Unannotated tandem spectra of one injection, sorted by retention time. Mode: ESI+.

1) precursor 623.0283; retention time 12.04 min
[158.960, 0.13]; [167.066, 0.13]; [225.081, 0.15]; [268.915, 0.15]; [269.952, 0.17]; [309.945, 0.18]; [310.132, 0.14]; [331.954, 0.14]; [349.968, 0.15]; [371.973, 0.32]; [393.968, 0.14]; [413.993, 0.34]; [415.975, 0.18]; [455.977, 0.25]; [463.247, 0.14]; [475.982, 0.18]; [477.991, 0.45]; [540.008, 1.00]; [540.981, 0.19]; [558.011, 0.19]; [621.493, 0.21]; [623.028, 0.94]

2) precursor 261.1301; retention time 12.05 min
[121.036, 0.09]; [123.960, 0.07]; [133.067, 0.07]; [137.081, 0.09]; [143.969, 0.07]; [150.079, 0.06]; [153.099, 0.03]; [176.120, 0.05]; [206.114, 0.07]; [211.096, 0.04]; [215.871, 0.07]; [216.145, 0.06]; [261.131, 1.00]

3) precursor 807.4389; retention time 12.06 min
[121.101, 0.12]; [129.979, 0.10]; [163.146, 0.13]; [198.975, 0.11]; [208.167, 0.11]; [216.997, 0.12]; [217.110, 0.12]; [406.046, 0.13]; [475.227, 0.10]; [532.997, 0.11]; [630.988, 0.11]; [737.488, 0.13]; [739.456, 1.00]; [740.452, 0.55]; [741.312, 0.11]; [741.603, 0.10]; [742.557, 0.14]; [747.451, 0.15]; [749.540, 0.11]; [765.552, 0.10]; [772.967, 0.11]; [803.235, 0.11]

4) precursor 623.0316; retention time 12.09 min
[150.131, 0.17]; [163.028, 0.24]; [225.115, 0.23]; [337.370, 0.21]; [349.976, 0.19]; [351.958, 0.41]; [373.981, 0.18]; [390.084, 0.21]; [413.980, 0.18]; [458.001, 0.15]; [458.968, 0.17]; [475.971, 0.23]; [475.999, 0.17]; [477.987, 0.99]; [478.992, 0.15]; [539.948, 0.33]; [540.006, 1.00]; [541.007, 0.22]; [558.011, 0.28]; [620.603, 0.27]; [621.283, 0.15]; [623.037, 0.91]

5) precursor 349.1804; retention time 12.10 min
[219.085, 0.12]; [222.056, 0.14]; [257.114, 0.11]; [265.242, 0.12]; [320.219, 0.10]; [344.981, 0.05]; [349.181, 1.00]

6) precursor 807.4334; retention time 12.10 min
[194.993, 0.08]; [198.973, 0.42]; [216.980, 0.08]; [287.187, 0.07]; [305.153, 0.08]; [318.993, 0.11]; [381.342, 0.07]; [408.970, 0.10]; [431.025, 0.15]; [475.251, 0.09]; [497.231, 0.18]; [563.415, 0.10]; [589.408, 0.08]; [665.414, 0.09]; [739.362, 0.08]; [739.450, 1.00]; [740.454, 0.44]; [741.468, 0.09]; [765.453, 0.07]; [778.208, 0.09]; [803.598, 0.10]; [804.083, 0.07]

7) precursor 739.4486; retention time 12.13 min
[109.101, 0.03]; [147.115, 0.03]; [176.995, 0.02]; [198.973, 1.00]; [199.975, 0.03]; [216.982, 0.18]; [217.011, 0.03]; [250.068, 0.02]; [284.153, 0.03]; [287.193, 0.12]; [299.254, 0.06]; [423.191, 0.07]; [475.242, 0.11]; [497.223, 0.04]; [498.239, 0.03]; [523.469, 0.03]; [551.501, 0.03]; [665.417, 0.04]; [666.119, 0.03]; [735.471, 0.02]; [736.484, 0.03]; [739.445, 0.87]

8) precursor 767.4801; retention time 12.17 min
[120.983, 0.04]; [187.081, 0.03]; [198.975, 1.00]; [315.222, 0.04]; [346.173, 0.04]; [423.175, 0.06]; [426.152, 0.03]; [437.204, 0.07]; [475.248, 0.05]; [476.244, 0.03]; [497.231, 0.10]; [503.272, 0.03]; [525.266, 0.04]; [551.505, 0.10]; [582.018, 0.03]; [693.466, 0.03]; [727.468, 0.08]; [728.423, 0.04]; [764.188, 0.04]; [764.516, 0.03]; [765.443, 0.05]; [767.480, 0.71]

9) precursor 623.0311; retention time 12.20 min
[167.997, 0.05]; [186.962, 0.05]; [269.938, 0.06]; [287.949, 0.06]; [289.953, 0.06]; [291.940, 0.07]; [331.949, 0.15]; [336.950, 0.05]; [351.960, 0.06]; [393.970, 0.26]; [413.976, 0.17]; [415.967, 0.12]; [455.986, 0.16]; [457.976, 0.09]; [475.996, 0.12]; [477.986, 0.43]; [494.017, 0.06]; [540.003, 1.00]; [541.011, 0.16]; [558.015, 0.25]; [559.024, 0.07]; [623.030, 0.75]

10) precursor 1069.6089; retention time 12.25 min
[101.956, 0.03]; [226.951, 0.18]; [258.923, 0.04]; [291.004, 0.03]; [321.033, 0.11]; [339.038, 0.03]; [501.105, 0.04]; [502.104, 0.03]; [523.471, 0.04]; [524.475, 0.03]; [592.810, 0.03]; [610.104, 0.03]; [739.453, 0.03]; [753.548, 0.16]; [754.556, 0.14]; [755.567, 0.03]; [799.364, 0.03]; [915.585, 0.04]; [915.649, 0.03]; [916.591, 0.03]; [917.623, 0.03]; [1069.609, 1.00]

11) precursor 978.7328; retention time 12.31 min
[96.041, 0.07]; [114.058, 0.06]; [119.082, 0.07]; [132.065, 1.00]; [133.066, 0.13]; [134.068, 0.05]; [135.070, 0.05]; [196.909, 0.07]; [213.167, 0.06]; [230.040, 0.15]; [274.952, 0.05]; [331.143, 0.05]; [348.997, 0.05]; [394.893, 0.07]; [460.184, 0.05]; [512.701, 0.05]; [574.215, 0.05]; [657.795, 0.05]; [691.449, 0.05]; [692.634, 0.05]; [707.615, 0.06]; [733.753, 0.05]

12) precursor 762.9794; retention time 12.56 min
[260.892, 0.10]; [303.897, 0.08]; [336.808, 0.11]; [520.005, 0.14]; [540.012, 0.12]; [602.029, 0.46]; [603.045, 0.12]; [609.135, 0.08]; [622.031, 0.15]; [675.953, 0.18]; [677.965, 1.00]; [678.961, 0.29]; [693.969, 0.11]; [695.968, 0.68]; [696.989, 0.10]; [701.938, 0.13]; [705.972, 0.13]; [714.004, 0.08]; [721.958, 0.89]; [722.963, 0.14]; [739.969, 0.39]; [740.960, 0.16]

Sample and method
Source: Trachymyrmex septentrionalis fungus garden (with Leucoagaricus fungus)
Instrument: maXis
Study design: Fungus gardens of the ant Trachymyrmex septentrionalis were collected from colonies at several sites and extracted with dichloromethane-methanol. The study is a survey of fungus garden chemistry by LC-MS/MS, with solvent blanks and standard mixes as controls.
Sample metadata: setting: North Carolina (colony collection site); material: fungus garden; method: UPLC C18 reversed phase, maXis Q-TOF, ESI positive; extract: dichloromethane-methanol 2:1; health: healthy; latitude and longitude as deposited: 34.92 N, 79.35 W
Data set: Fungus-growing T. septentrionalis Gardens Extracts LC-MS/MS
